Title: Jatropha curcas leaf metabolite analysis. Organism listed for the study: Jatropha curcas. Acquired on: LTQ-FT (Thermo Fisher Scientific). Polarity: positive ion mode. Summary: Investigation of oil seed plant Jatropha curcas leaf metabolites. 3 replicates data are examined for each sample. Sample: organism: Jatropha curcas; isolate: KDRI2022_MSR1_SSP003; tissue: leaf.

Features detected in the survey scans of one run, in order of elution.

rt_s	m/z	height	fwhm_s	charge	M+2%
737	405.208	3.9e3	31	-	-
737	405.197	3.4e3	19	-	-
737	324.207	2.9e3	21	-	-
739	309.004	4.4e3	18	-	-
744	311.001	3.6e3	11	-	-
748	379.039	1.3e4	20	-	-
750	610.212	3.5e3	16	-	-
752	405.208	4.3e3	16	-	-
753	309.004	4.0e3	10	-	-
753	405.459	3.5e3	23	-	-
755	311.001	4.5e3	12	-	-
755	382.029	2.9e3	9	-	-
758	304.635	6.5e3	12	-	-
760	405.208	4.7e3	47	2	-
762	377.042	2.0e4	29	-	-
762	304.634	6.1e3	72	-	-
762	470.357	4.9e3	51	-	-
762	405.196	4.3e3	21	-	-
762	570.827	4.2e3	10	-	-
764	271.188	1.4e4	7	-	-
764	304.641	8.3e3	60	2	-
764	249.206	7.6e3	21	-	-
764	540.947	5.4e3	44	-	-
764	305.136	4.9e3	32	-	-
764	208.039	4.8e3	58	-	-
764	305.142	4.7e3	88	-	-
764	405.447	3.3e3	24	-	-
772	304.634	5.9e3	32	-	-
774	381.036	5.8e3	33	-	-
774	491.336	4.6e3	30	-	-
774	311.001	3.9e3	37	-	-
774	405.447	3.4e3	35	-	-
776	609.238	3.8e3	11	1	-
776	304.630	2.7e3	15	-	-
778	379.039	1.5e4	42	-	-
778	266.233	4.4e3	84	-	-
784	382.029	3.6e3	35	-	-
791	271.183	3.1e3	136	-	-
792	249.206	7.3e3	42	-	-
792	236.180	3.0e3	41	-	-
794	821.391	3.0e3	26	-	-
794	539.591	2.9e3	22	-	-
794	818.968	2.7e3	12	-	-
794	229.141	2.7e3	12	-	-
796	305.136	4.1e3	41	-	-
796	324.207	2.8e3	75	-	-
801	379.039	1.3e4	14	-	-
801	311.992	2.8e3	45	-	-
801	822.909	2.7e3	17	-	-
801	391.284	2.7e3	42	-	-
802	304.641	6.6e3	7	-	-
802	505.361	3.1e3	10	-	-
804	359.750	3.1e3	41	-	-
811	355.064	1.8e4	9	-	-
811	379.039	1.5e4	7	-	-
811	309.004	4.6e3	28	-	-
811	266.233	4.4e3	14	-	-
811	311.001	4.1e3	9	-	-
811	355.055	3.5e3	9	-	-
811	609.304	3.3e3	11	-	-
811	308.004	3.0e3	9	-	-
813	553.262	1.1e4	51	-	-
813	350.108	9.1e3	7	-	-
813	304.641	7.8e3	24	-	-
813	304.634	6.3e3	24	-	-
813	491.336	5.9e3	59	1	-
813	405.459	3.9e3	45	-	-
813	382.029	3.7e3	9	-	-
818	405.208	4.1e3	17	2	-
820	818.414	3.0e3	21	-	-
823	382.029	3.3e3	9	-	-
826	311.995	1.2e4	26	-	-
826	415.198	3.2e3	16	-	-
828	631.263	1.1e4	343	-	-
828	383.145	6.6e3	10	-	-
828	553.931	5.1e3	12	-	-
828	305.136	4.3e3	19	-	-
828	405.447	3.4e3	41	-	-
830	305.142	5.0e3	41	-	-
830	570.325	4.8e3	73	-	-
830	391.285	2.9e3	21	-	-
832	469.354	1.5e4	166	1	-
832	379.039	1.5e4	19	1	-
832	540.613	7.3e3	43	-	-
832	304.634	6.5e3	26	-	-
832	249.206	6.5e3	9	-	-
832	311.001	5.0e3	29	-	-
832	266.233	4.2e3	24	-	-
833	208.039	4.1e3	31	-	-
835	309.005	4.2e3	10	-	-
835	382.029	4.0e3	33	-	-
837	305.137	2.9e3	10	-	-
839	819.987	3.2e3	29	-	-
839	1146.756	2.8e3	43	-	-
840	307.994	1.1e4	302	-	-
840	236.184	9.5e3	26	-	-
840	304.641	8.4e3	22	-	-
840	821.893	3.5e3	17	-	-
842	562.342	3.1e3	125	-	-
845	309.004	4.6e3	15	-	-
